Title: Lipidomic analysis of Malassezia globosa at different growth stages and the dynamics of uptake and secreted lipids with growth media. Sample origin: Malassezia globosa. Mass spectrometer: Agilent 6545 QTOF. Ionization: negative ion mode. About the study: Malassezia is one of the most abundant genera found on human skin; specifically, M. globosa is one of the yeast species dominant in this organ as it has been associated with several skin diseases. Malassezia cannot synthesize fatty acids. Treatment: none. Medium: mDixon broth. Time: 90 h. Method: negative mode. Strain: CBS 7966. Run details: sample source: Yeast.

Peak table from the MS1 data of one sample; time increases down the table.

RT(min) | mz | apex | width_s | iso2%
8.15 | 235.024 | 9.1e2 | 9 | -
8.16 | 123.902 | 1.7e3 | 16 | -
8.16 | 219.049 | 9.6e2 | 5 | -
8.17 | 128.998 | 9.6e2 | 6 | -
8.17 | 219.031 | 1.3e3 | 2 | -
8.18 | 247.025 | 1.9e3 | 7 | -
8.19 | 190.019 | 1.9e3 | 5 | -
8.20 | 465.342 | 1.0e3 | 2 | -
8.20 | 231.013 | 1.2e3 | 11 | -
8.20 | 189.023 | 8.8e2 | 11 | -
8.23 | 159.020 | 1.1e3 | 4 | -
8.23 | 177.016 | 9.3e2 | 13 | -
8.25 | 193.012 | 8.7e2 | 3 | -
8.27 | 233.030 | 9.7e2 | 4 | -
8.28 | 232.013 | 1.8e3 | 14 | -
8.29 | 104.997 | 1.3e3 | 6 | -
8.29 | 220.028 | 9.2e2 | 13 | -
8.29 | 113.003 | 1.7e3 | 3 | -
8.30 | 339.330 | 1.4e3 | 1 | -
8.30 | 104.021 | 8.9e2 | 5 | -
8.32 | 645.512 | 1.6e3 | 4 | -
8.32 | 245.030 | 9.9e2 | 5 | -
8.32 | 646.515 | 1.2e3 | 3 | -
8.33 | 125.900 | 1.6e3 | 4 | -
8.33 | 531.321 | 9.3e2 | 2 | -
8.35 | 262.038 | 1.1e3 | 5 | -
8.35 | 176.020 | 1.3e3 | 2 | -
8.37 | 488.313 | 2.0e3 | 64 | -
8.38 | 531.318 | 1.1e3 | 6 | -
8.38 | 202.999 | 9.1e2 | 9 | -
8.38 | 146.012 | 1.7e3 | 3 | -
8.40 | 234.027 | 1.3e3 | 2 | -
8.40 | 160.009 | 1.1e3 | 6 | -
8.41 | 275.019 | 8.9e2 | 6 | -
8.42 | 220.028 | 9.5e2 | 2 | -
8.43 | 186.007 | 1.7e3 | 10 | -
8.45 | 148.008 | 9.7e2 | 2 | -
8.45 | 219.049 | 9.9e2 | 8 | -
8.47 | 174.828 | 1.2e3 | 3 | -
8.47 | 206.014 | 1.1e3 | 5 | -
8.48 | 123.902 | 2.0e3 | 7 | -
8.49 | 177.016 | 1.1e3 | 2 | -
8.49 | 185.011 | 9.0e2 | 6 | -
8.49 | 235.023 | 1.2e3 | 6 | -
8.50 | 114.936 | 9.1e2 | 4 | -
8.50 | 530.322 | 1.0e3 | 13 | -
8.54 | 128.998 | 1.0e3 | 8 | -
8.54 | 293.179 | 1.5e3 | 4 | -
8.54 | 149.004 | 1.2e3 | 4 | -
8.55 | 190.019 | 1.3e3 | 9 | -
8.56 | 221.025 | 9.7e2 | 17 | -
8.58 | 174.024 | 1.5e3 | 7 | -
8.59 | 170.833 | 2.0e3 | 10 | -
8.59 | 489.317 | 1.1e3 | 6 | -
8.59 | 797.167 | 9.9e2 | 5 | -
8.60 | 231.013 | 1.1e3 | 7 | -
8.60 | 148.008 | 1.0e3 | 9 | -
8.61 | 230.014 | 1.1e3 | 3 | -
8.61 | 216.015 | 9.0e2 | 2 | -
8.61 | 132.013 | 1.8e3 | 3 | -
8.63 | 161.004 | 8.8e2 | 10 | -
8.63 | 116.025 | 1.5e3 | 5 | -
8.63 | 218.928 | 1.3e3 | 5 | -
8.64 | 458.280 | 1.0e3 | 2 | -
8.65 | 471.278 | 1.8e3 | 7 | -
8.65 | 104.021 | 1.2e3 | 7 | -
8.66 | 414.273 | 1.0e3 | 3 | -
8.66 | 294.181 | 9.2e2 | 3 | -
8.67 | 139.007 | 1.3e3 | 2 | -
8.67 | 445.280 | 1.1e3 | 6 | -
8.67 | 729.180 | 1.1e3 | 2 | -
8.67 | 489.280 | 1.0e3 | 4 | -
8.67 | 485.295 | 1.0e3 | 6 | -
8.67 | 167.038 | 1.0e3 | 3 | -
8.67 | 297.154 | 8.7e2 | 4 | -
8.68 | 329.271 | 1.5e3 | 3 | -
8.68 | 505.334 | 1.4e3 | 4 | -
8.68 | 415.325 | 9.3e2 | 6 | -
8.68 | 417.284 | 9.3e2 | 4 | -
8.68 | 451.294 | 1.7e3 | 5 | -
8.68 | 444.284 | 1.6e3 | 4 | -
8.68 | 755.177 | 1.2e3 | 3 | -
8.68 | 297.048 | 1.1e3 | 4 | -
8.68 | 351.253 | 9.3e2 | 3 | -
8.69 | 460.332 | 1.7e3 | 4 | -
8.69 | 567.538 | 1.6e3 | 4 | -
8.69 | 149.009 | 1.4e3 | 4 | -
8.69 | 725.644 | 1.1e3 | 4 | -
8.69 | 461.332 | 1.0e3 | 6 | -
8.70 | 416.327 | 1.1e3 | 6 | -
8.70 | 677.438 | 9.5e2 | 2 | -
8.70 | 415.270 | 1.7e3 | 5 | -
8.70 | 265.149 | 1.1e3 | 8 | -
8.71 | 218.032 | 1.5e3 | 8 | -
8.72 | 470.281 | 1.3e3 | 4 | -
8.72 | 459.277 | 1.0e3 | 3 | -
8.72 | 217.036 | 8.7e2 | 4 | -
8.73 | 488.291 | 8.7e2 | 6 | -
8.73 | 255.234 | 1.4e3 | 8 | -
8.74 | 159.020 | 9.0e2 | 3 | -
8.75 | 246.027 | 1.1e3 | 8 | -
8.76 | 156.014 | 1.4e3 | 4 | -
8.76 | 249.021 | 1.6e3 | 9 | -
8.77 | 146.012 | 1.7e3 | 2 | -
8.77 | 247.024 | 1.3e3 | 6 | -
8.78 | 177.017 | 9.9e2 | 2 | -
8.78 | 235.023 | 9.8e2 | 6 | -
8.78 | 219.028 | 1.7e3 | 7 | -
8.79 | 247.061 | 9.6e2 | 19 | -
8.79 | 219.049 | 9.2e2 | 7 | -
8.80 | 191.015 | 1.8e3 | 4 | -
8.80 | 172.830 | 1.5e3 | 9 | -
8.80 | 221.024 | 9.7e2 | 10 | -
8.80 | 218.014 | 9.0e2 | 6 | -
8.81 | 186.007 | 1.8e3 | 2 | -
8.81 | 187.003 | 1.8e3 | 8 | -
8.81 | 114.936 | 9.0e2 | 2 | -
8.81 | 339.328 | 9.4e2 | 27 | -
8.82 | 516.324 | 1.5e3 | 7 | -
8.82 | 107.025 | 1.2e3 | 4 | -
8.82 | 231.014 | 1.2e3 | 4 | -
8.83 | 158.029 | 8.8e2 | 3 | -
8.83 | 617.481 | 8.8e2 | 5 | -
8.83 | 132.923 | 1.5e3 | 8 | -
8.83 | 174.024 | 1.2e3 | 6 | -
8.84 | 115.920 | 1.7e3 | 5 | -
8.84 | 489.320 | 1.2e3 | 7 | -
8.85 | 119.025 | 1.1e3 | 11 | -
8.86 | 416.326 | 1.2e3 | 4 | -
8.86 | 465.343 | 9.1e2 | 4 | -
8.87 | 293.179 | 1.8e3 | 5 | -
8.87 | 313.080 | 1.5e3 | 4 | -
8.88 | 139.007 | 1.2e3 | 9 | -
8.88 | 445.318 | 1.1e3 | 4 | -
8.88 | 415.324 | 1.0e3 | 6 | -
8.88 | 313.217 | 9.9e2 | 2 | -
8.88 | 297.049 | 1.2e3 | 4 | -
8.88 | 461.330 | 1.0e3 | 5 | -
8.91 | 105.017 | 1.9e3 | 5 | -
8.91 | 109.041 | 1.2e3 | 10 | -
8.91 | 281.250 | 1.1e3 | 2 | -
8.92 | 459.315 | 9.0e2 | 3 | -
8.92 | 203.033 | 8.7e2 | 5 | -
8.93 | 245.029 | 1.2e3 | 2 | -
8.93 | 529.322 | 9.2e2 | 5 | -
8.93 | 489.315 | 1.3e3 | 5 | -
8.93 | 559.331 | 1.1e3 | 5 | -
8.93 | 513.329 | 9.6e2 | 5 | -
8.93 | 221.009 | 8.9e2 | 12 | -
8.93 | 161.012 | 8.7e2 | 3 | -
8.94 | 231.012 | 1.3e3 | 4 | -
8.94 | 206.014 | 1.4e3 | 4 | -
8.96 | 168.836 | 1.4e3 | 6 | -
8.98 | 221.024 | 9.9e2 | 3 | -
8.98 | 275.020 | 9.0e2 | 5 | -
8.98 | 190.019 | 1.5e3 | 5 | -
8.98 | 969.007 | 8.7e2 | 3 | -
8.98 | 174.828 | 8.6e2 | 10 | -
9.00 | 218.929 | 1.3e3 | 3 | -
9.01 | 132.013 | 1.6e3 | 4 | -
9.03 | 428.289 | 1.0e3 | 3 | -
9.05 | 643.496 | 1.3e3 | 4 | -
9.08 | 461.310 | 8.9e2 | 15 | -
9.09 | 160.009 | 1.3e3 | 8 | -
9.10 | 311.296 | 1.8e3 | 5 | -
9.10 | 234.026 | 1.1e3 | 3 | -
9.11 | 146.012 | 1.6e3 | 2 | -
9.11 | 710.540 | 1.4e3 | 4 | -
9.11 | 593.481 | 1.1e3 | 7 | -
9.11 | 159.021 | 9.5e2 | 6 | -
9.12 | 247.023 | 1.0e3 | 4 | -
9.15 | 230.014 | 1.3e3 | 3 | -
9.15 | 207.010 | 1.1e3 | 8 | -
9.17 | 123.902 | 1.7e3 | 17 | -
9.17 | 915.601 | 1.1e3 | 4 | -
9.18 | 148.008 | 1.2e3 | 7 | -
9.18 | 116.025 | 1.2e3 | 3 | -
9.18 | 489.315 | 9.3e2 | 11 | -
9.20 | 107.025 | 1.2e3 | 2 | -
9.20 | 737.184 | 1.0e3 | 7 | -
9.21 | 172.830 | 1.6e3 | 6 | -
9.21 | 231.016 | 1.0e3 | 2 | -
9.21 | 262.039 | 9.8e2 | 17 | -
9.24 | 811.183 | 8.8e2 | 12 | -
9.25 | 177.016 | 1.2e3 | 5 | -
9.25 | 177.002 | 1.0e3 | 6 | -
9.25 | 783.171 | 1.7e3 | 15 | -
9.26 | 220.029 | 1.4e3 | 1 | -
9.26 | 185.010 | 8.9e2 | 4 | -
9.27 | 784.171 | 1.6e3 | 8 | -
9.27 | 782.175 | 1.0e3 | 11 | -
9.27 | 489.314 | 9.2e2 | 3 | -
9.27 | 274.022 | 8.7e2 | 2 | -
9.27 | 125.899 | 1.6e3 | 4 | -
9.28 | 275.019 | 9.3e2 | 13 | -
9.29 | 156.015 | 1.3e3 | 2 | -
9.30 | 173.010 | 1.5e3 | 1 | -
9.31 | 219.028 | 1.3e3 | 4 | -
9.32 | 429.286 | 1.5e3 | 21 | -
9.33 | 139.007 | 1.3e3 | 2 | -
9.34 | 235.023 | 1.5e3 | 3 | -
9.34 | 428.289 | 9.4e2 | 7 | -
9.35 | 255.233 | 1.3e3 | 8 | -
9.37 | 489.314 | 1.2e3 | 4 | -
9.37 | 176.006 | 8.8e2 | 5 | -
9.39 | 593.480 | 1.6e3 | 6 | -
9.40 | 513.329 | 9.6e2 | 3 | -
9.42 | 218.031 | 1.5e3 | 2 | -
9.42 | 161.005 | 9.0e2 | 7 | -
9.44 | 193.012 | 1.2e3 | 6 | -
9.45 | 221.009 | 9.2e2 | 2 | -
9.45 | 247.024 | 1.6e3 | 3 | -
9.45 | 219.050 | 8.6e2 | 7 | -
9.47 | 134.894 | 9.9e2 | 9 | -
9.47 | 339.329 | 9.3e2 | 3 | -
9.47 | 116.929 | 9.1e2 | 1 | -
9.47 | 261.041 | 8.7e2 | 9 | -
9.48 | 173.010 | 9.7e2 | 3 | -
9.50 | 207.010 | 1.5e3 | 6 | -
9.51 | 115.920 | 1.5e3 | 3 | -
9.52 | 233.030 | 1.0e3 | 3 | -
9.52 | 489.317 | 9.7e2 | 10 | -
9.54 | 128.999 | 1.3e3 | 3 | -
9.54 | 278.034 | 8.8e2 | 8 | -
9.54 | 263.037 | 8.7e2 | 2 | -
9.55 | 276.020 | 9.0e2 | 6 | -
9.56 | 281.249 | 8.9e2 | 6 | -
9.57 | 160.008 | 1.1e3 | 2 | -
9.57 | 202.999 | 9.1e2 | 13 | -
9.59 | 146.012 | 1.5e3 | 7 | -
9.59 | 263.036 | 9.1e2 | 7 | -
9.61 | 255.233 | 1.0e3 | 3 | -
9.64 | 206.014 | 1.1e3 | 7 | -
9.65 | 239.060 | 1.2e3 | 6 | -
9.65 | 136.861 | 1.6e3 | 2 | -
9.65 | 485.316 | 1.0e3 | 4 | -
9.65 | 538.413 | 9.2e2 | 4 | -
9.65 | 532.318 | 9.0e2 | 6 | -
9.66 | 220.028 | 1.3e3 | 5 | -
9.67 | 132.923 | 1.4e3 | 5 | -
9.67 | 165.041 | 1.1e3 | 5 | -
9.67 | 871.187 | 9.0e2 | 4 | -
9.67 | 645.512 | 9.5e2 | 5 | -
9.68 | 247.025 | 1.7e3 | 13 | -
9.68 | 218.929 | 1.4e3 | 3 | -
9.68 | 246.064 | 9.4e2 | 4 | -
9.70 | 451.294 | 1.2e3 | 6 | -
9.70 | 103.002 | 1.8e3 | 8 | -
9.71 | 234.026 | 1.5e3 | 2 | -
9.71 | 185.010 | 1.0e3 | 4 | -
9.73 | 712.555 | 1.5e3 | 5 | -
9.73 | 217.035 | 9.9e2 | 3 | -
9.73 | 593.481 | 1.8e3 | 21 | -
9.73 | 159.021 | 9.9e2 | 3 | -
9.75 | 156.015 | 1.4e3 | 9 | -
9.75 | 957.967 | 1.1e3 | 11 | -
9.76 | 246.026 | 1.7e3 | 6 | -
9.77 | 245.029 | 1.2e3 | 5 | -
9.79 | 174.024 | 1.6e3 | 10 | -
9.80 | 247.025 | 1.3e3 | 12 | -
9.80 | 671.527 | 9.3e2 | 11 | -
9.81 | 407.298 | 9.0e2 | 4 | -
9.81 | 218.014 | 1.1e3 | 5 | -
9.81 | 983.992 | 9.3e2 | 38 | -
9.82 | 160.009 | 9.9e2 | 11 | -
9.83 | 190.019 | 1.8e3 | 3 | -
9.85 | 235.023 | 1.3e3 | 11 | -
9.87 | 129.000 | 1.4e3 | 2 | -
9.89 | 161.004 | 8.8e2 | 4 | -
9.90 | 219.028 | 1.5e3 | 6 | -
9.92 | 489.316 | 9.5e2 | 17 | -
9.93 | 221.010 | 8.9e2 | 5 | -
9.93 | 113.003 | 1.8e3 | 9 | -
9.93 | 128.998 | 1.3e3 | 3 | -
9.94 | 231.013 | 1.4e3 | 5 | -
9.94 | 173.011 | 8.9e2 | 8 | -
9.95 | 274.022 | 9.6e2 | 2 | -
9.96 | 220.029 | 1.4e3 | 3 | -
9.96 | 107.025 | 1.2e3 | 3 | -
9.99 | 191.016 | 1.7e3 | 4 | -
10.00 | 202.002 | 8.7e2 | 2 | -
10.00 | 161.004 | 9.4e2 | 5 | -
10.02 | 175.021 | 2.0e3 | 12 | -
10.02 | 207.011 | 1.2e3 | 11 | -
10.02 | 219.011 | 1.4e3 | 4 | -
10.02 | 221.009 | 9.5e2 | 15 | -
10.02 | 159.027 | 9.3e2 | 2 | -
10.02 | 461.312 | 9.0e2 | 8 | -
10.03 | 125.900 | 1.5e3 | 4 | -
10.08 | 202.002 | 8.8e2 | 1 | -
10.09 | 231.011 | 1.1e3 | 11 | -
10.11 | 233.030 | 8.9e2 | 11 | -
10.13 | 109.041 | 1.2e3 | 4 | -
10.13 | 221.024 | 1.1e3 | 5 | -
10.13 | 139.006 | 9.5e2 | 2 | -
10.14 | 673.543 | 1.5e3 | 5 | -
10.14 | 235.023 | 1.2e3 | 10 | -
10.14 | 193.011 | 9.1e2 | 4 | -
10.15 | 532.322 | 9.3e2 | 4 | -
10.16 | 674.547 | 1.0e3 | 3 | -
10.16 | 156.014 | 1.1e3 | 37 | -
10.17 | 206.014 | 1.3e3 | 9 | -
10.19 | 173.011 | 1.2e3 | 8 | -
10.19 | 247.062 | 1.1e3 | 3 | -
10.19 | 112.007 | 1.4e3 | 4 | -
10.20 | 146.012 | 1.8e3 | 11 | -
10.21 | 489.316 | 1.2e3 | 12 | -
10.22 | 177.002 | 9.5e2 | 10 | -
10.24 | 485.320 | 8.9e2 | 3 | -
10.24 | 311.296 | 8.8e2 | 4 | -
10.27 | 219.049 | 1.3e3 | 4 | -
10.28 | 202.998 | 9.0e2 | 6 | -
10.29 | 207.011 | 1.2e3 | 8 | -
10.29 | 104.001 | 1.1e3 | 3 | -
10.31 | 116.929 | 8.8e2 | 2 | -
10.31 | 513.328 | 1.2e3 | 6 | -
10.31 | 335.014 | 9.8e2 | 2 | -
10.32 | 461.312 | 1.2e3 | 12 | -
10.32 | 158.025 | 9.7e2 | 5 | -
10.32 | 230.014 | 9.3e2 | 11 | -
10.33 | 284.268 | 1.2e3 | 3 | -
10.33 | 740.517 | 9.3e2 | 3 | -
10.33 | 715.534 | 9.1e2 | 5 | -
10.34 | 160.014 | 9.7e2 | 3 | -
10.35 | 739.515 | 1.4e3 | 4 | -
10.35 | 293.179 | 1.3e3 | 8 | -
10.36 | 559.330 | 1.2e3 | 7 | -
10.36 | 674.538 | 1.2e3 | 3 | -
10.36 | 160.009 | 1.0e3 | 31 | -
10.37 | 107.025 | 1.0e3 | 4 | -
10.37 | 245.030 | 9.9e2 | 3 | -
10.38 | 103.002 | 1.8e3 | 2 | -
10.38 | 170.833 | 1.7e3 | 4 | -
10.41 | 701.586 | 1.1e3 | 7 | -
10.42 | 104.998 | 1.6e3 | 3 | -
10.42 | 337.207 | 1.0e3 | 11 | -
10.42 | 116.928 | 1.2e3 | 1 | -
10.44 | 245.027 | 9.1e2 | 5 | -
10.46 | 247.026 | 1.6e3 | 5 | -
10.46 | 161.004 | 1.2e3 | 2 | -
10.46 | 221.025 | 1.0e3 | 10 | -
10.48 | 247.061 | 9.8e2 | 13 | -
10.51 | 339.328 | 9.4e2 | 6 | -
10.52 | 812.203 | 1.2e3 | 9 | -
10.53 | 191.016 | 1.3e3 | 4 | -
10.53 | 885.202 | 1.0e3 | 10 | -
10.54 | 116.929 | 1.3e3 | 3 | -
10.54 | 856.196 | 1.3e3 | 7 | -
10.54 | 231.013 | 1.2e3 | 21 | -
10.54 | 886.201 | 9.6e2 | 7 | -
10.56 | 811.202 | 1.6e3 | 6 | -
10.56 | 415.323 | 9.0e2 | 4 | -
10.56 | 443.351 | 8.9e2 | 9 | -
10.56 | 132.924 | 1.1e3 | 5 | -
10.58 | 206.015 | 1.5e3 | 2 | -
10.59 | 129.004 | 9.8e2 | 3 | -
10.60 | 659.527 | 9.7e2 | 7 | -
10.60 | 112.007 | 1.2e3 | 4 | -
10.61 | 201.055 | 8.8e2 | 4 | -
10.62 | 103.002 | 1.3e3 | 7 | -
10.62 | 218.032 | 1.3e3 | 11 | -
10.62 | 275.020 | 1.0e3 | 3 | -
10.62 | 173.028 | 8.9e2 | 2 | -
10.62 | 186.007 | 1.9e3 | 17 | -
10.63 | 102.005 | 1.0e3 | 2 | -
10.64 | 551.471 | 9.3e2 | 4 | -
10.65 | 235.023 | 1.3e3 | 9 | -
10.66 | 172.830 | 1.4e3 | 4 | -
10.68 | 128.999 | 1.2e3 | 2 | -
10.70 | 651.502 | 2.0e3 | 4 | -
10.70 | 174.828 | 1.0e3 | 9 | -
10.73 | 247.062 | 8.9e2 | 5 | -
10.73 | 116.928 | 8.8e2 | 5 | -
10.74 | 335.012 | 9.6e2 | 3 | -
10.75 | 246.065 | 8.9e2 | 2 | -
10.80 | 247.024 | 1.4e3 | 8 | -
10.81 | 159.021 | 1.0e3 | 6 | -
10.82 | 182.988 | 1.9e3 | 3 | -
10.82 | 146.012 | 1.9e3 | 7 | -
10.82 | 173.010 | 1.2e3 | 5 | -
10.83 | 234.026 | 1.2e3 | 4 | -
10.83 | 193.012 | 9.7e2 | 2 | -
10.84 | 185.009 | 9.2e2 | 4 | -
10.84 | 221.021 | 8.7e2 | 5 | -
10.85 | 218.929 | 1.3e3 | 9 | -
10.85 | 983.992 | 1.2e3 | 6 | -
10.85 | 578.489 | 1.1e3 | 6 | -
10.86 | 551.471 | 1.5e3 | 6 | -
10.86 | 945.206 | 1.1e3 | 5 | -
10.87 | 158.027 | 9.4e2 | 3 | -
10.87 | 223.028 | 1.5e3 | 2 | -
10.87 | 250.023 | 9.5e2 | 2 | -
10.88 | 239.060 | 2.0e3 | 3 | -
10.88 | 281.250 | 8.9e2 | 5 | -
10.90 | 946.208 | 1.0e3 | 5 | -
10.91 | 231.012 | 1.4e3 | 4 | -
10.92 | 161.004 | 1.3e3 | 9 | -
10.92 | 176.020 | 9.9e2 | 23 | -
10.99 | 339.328 | 1.0e3 | 5 | -
10.99 | 957.969 | 8.9e2 | 8 | -
